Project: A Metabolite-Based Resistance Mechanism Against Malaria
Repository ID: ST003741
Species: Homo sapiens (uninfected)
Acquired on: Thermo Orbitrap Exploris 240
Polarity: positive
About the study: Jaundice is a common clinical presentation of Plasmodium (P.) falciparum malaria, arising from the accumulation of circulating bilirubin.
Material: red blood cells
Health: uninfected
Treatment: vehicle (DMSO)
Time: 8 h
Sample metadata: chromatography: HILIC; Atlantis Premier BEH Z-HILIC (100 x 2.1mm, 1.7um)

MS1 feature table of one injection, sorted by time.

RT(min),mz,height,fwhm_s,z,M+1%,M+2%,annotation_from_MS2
0.02,74.0963,7.9e6,2,-,-,-,
0.04,74.0963,1.2e7,3,-,-,-,
0.06,74.0963,6.7e6,3,-,-,-,
0.29,74.0963,1.8e6,5,-,-,-,
0.34,74.0963,2.1e6,20,-,-,-,
0.54,60.0443,6.8e5,19,-,-,-,
0.63,74.0963,1.6e6,6,-,-,-,
0.69,74.0963,2.0e6,16,-,-,-,
0.72,708.5105,2.3e6,5,1,48,12,
0.72,647.4578,2.1e6,6,1,44,10,
0.72,680.4792,1.1e6,5,1,46,12,
0.72,60.0443,7.8e5,7,-,-,-,
0.74,403.2322,6.5e5,5,-,-,-,
0.75,350.3261,9.8e5,5,1,18,7,
0.75,424.3628,6.3e5,6,1,15,-,
0.75,394.3523,5.9e5,6,1,22,-,C21H48NO5+
0.77,486.2649,2.6e6,7,-,-,-,
0.78,432.2375,9.4e7,6,1,27,4,
0.78,415.2110,5.5e7,6,1,26,3,
0.78,473.2639,6.7e6,6,1,28,4,
0.78,453.1668,6.6e6,6,1,26,7,
0.78,459.2482,4.7e6,6,1,29,-,
0.78,437.1929,3.2e6,6,1,28,3,
0.78,458.2337,2.3e6,6,1,28,9,
0.78,846.4409,2.2e6,4,1,46,17,
0.78,281.1380,1.9e6,6,1,13,-,C15H21O5+
0.78,488.3000,1.7e6,6,1,31,7,
0.78,119.0833,7.8e5,6,1,11,-,
0.78,119.0853,6.9e5,6,1,12,-,
0.78,446.2530,6.7e5,6,1,22,-,
0.78,441.2071,6.6e5,6,1,26,-,
0.78,457.2376,6.1e5,6,-,-,-,
0.78,500.3787,5.9e5,5,1,24,-,
0.80,460.2688,6.8e7,6,1,28,4,
0.80,442.3370,1.2e6,5,1,24,-,
0.80,404.2064,9.1e5,5,1,23,-,C22H30NO6+
0.80,329.1492,8.7e5,6,1,17,-,
0.80,269.1282,6.7e5,6,1,30,-,
0.80,485.2688,6.4e5,7,-,-,-,
0.80,387.1797,6.0e5,5,1,27,-,
0.81,347.1598,1.5e6,6,1,19,-,C18H23N2O5+
0.81,487.2684,8.0e5,7,1,15,-,
0.83,98.0962,6.6e6,6,1,7,-,C6H12N+
0.83,228.1956,1.3e6,6,1,12,-,C13H26NO2+
0.83,384.2953,1.0e6,5,1,17,-,
0.84,166.0861,3.8e6,5,1,10,-,C9H12NO2+
0.84,212.0915,2.5e6,5,1,9,-,C10H14NO4+
0.84,309.2269,1.6e6,4,1,15,-,C15H33O6+
0.84,345.1441,7.0e5,5,1,23,-,C18H21N2O5+
0.87,428.3727,7.5e6,5,1,25,4,
0.87,256.1177,6.6e6,4,1,13,-,C12H18NO5+
0.87,251.1850,3.7e6,4,1,14,-,
0.87,224.0915,1.7e6,4,-,-,-,C11H14NO4+
0.87,196.0966,1.0e6,4,-,-,-,C10H14NO3+
0.87,242.1021,7.2e5,5,-,-,-,C11H16NO5+
0.89,400.3416,3.4e7,5,1,26,3,C23H46NO4+
0.89,426.3572,2.8e7,5,1,27,4,C25H48NO4+
0.89,424.3416,7.0e6,4,1,26,11,C25H46NO4+
0.89,315.1336,6.2e6,5,1,18,-,C17H19N2O4+
0.89,333.1441,2.6e6,4,1,20,-,C17H21N2O5+
0.89,414.3573,2.5e6,4,1,21,-,C24H48NO4+
0.89,450.3572,7.3e5,5,1,31,-,C27H48NO4+
0.89,393.1652,7.2e5,5,1,24,-,
0.89,412.3416,6.8e5,4,-,-,-,C24H46NO4+
0.90,288.2893,6.1e6,3,1,18,-,
0.90,372.3103,3.8e6,4,1,23,-,
0.90,615.1786,2.9e6,4,1,39,5,
0.90,398.3259,2.6e6,4,1,25,-,CAR 16:1; C23H43NO4 [M+H]+
0.90,386.3260,2.5e6,4,1,23,-,CAR 15:0; C22H43NO4 [M+H]+
0.90,406.3521,2.3e6,4,1,19,-,
0.90,301.1179,1.8e6,5,-,-,-,C16H17N2O4+
0.90,314.2169,1.4e6,3,-,-,-,
0.90,358.2431,8.7e5,4,-,-,-,
0.90,422.3260,8.5e5,5,-,-,-,C25H44NO4+
0.90,268.1752,8.4e5,5,-,-,-,C11H26NO6+
0.90,298.1856,8.0e5,4,1,19,-,C12H28NO7+
0.90,312.2013,6.6e5,6,-,-,-,
0.90,450.3782,6.2e5,4,-,-,-,
0.92,496.3390,4.4e7,3,1,23,-,LPC 16:0; C24H50NO7P [M+H]+
0.92,239.1486,3.1e7,3,1,12,-,
0.92,300.2012,2.5e7,3,-,-,-,
0.92,318.2997,2.3e7,4,1,17,-,
0.92,274.2737,2.1e7,3,1,17,-,
0.92,256.1751,1.3e7,3,1,10,1,
0.92,344.2273,9.8e6,3,-,-,-,
0.92,283.1747,8.2e6,3,-,-,-,
0.92,522.3546,7.4e6,3,-,-,-,LPC 18:1; C26H52NO7P [M+H]+
0.92,362.3260,6.8e6,4,1,22,-,
0.92,529.3984,5.3e6,3,-,-,-,
0.92,361.1390,3.7e6,5,1,19,-,
0.92,388.2536,2.8e6,3,-,-,-,
0.92,277.1044,1.8e6,4,-,-,-,
0.92,432.2797,1.7e6,3,-,-,-,
0.92,476.3060,1.6e6,4,-,-,-,
0.92,198.0757,1.5e6,4,-,-,-,
0.92,270.1908,1.4e6,4,-,-,-,
0.92,253.1643,1.2e6,4,-,-,-,
0.92,209.1381,1.1e6,3,-,-,-,
0.92,244.2631,1.1e6,4,-,-,-,C15H34NO+
0.92,284.2064,1.1e6,5,1,11,55,
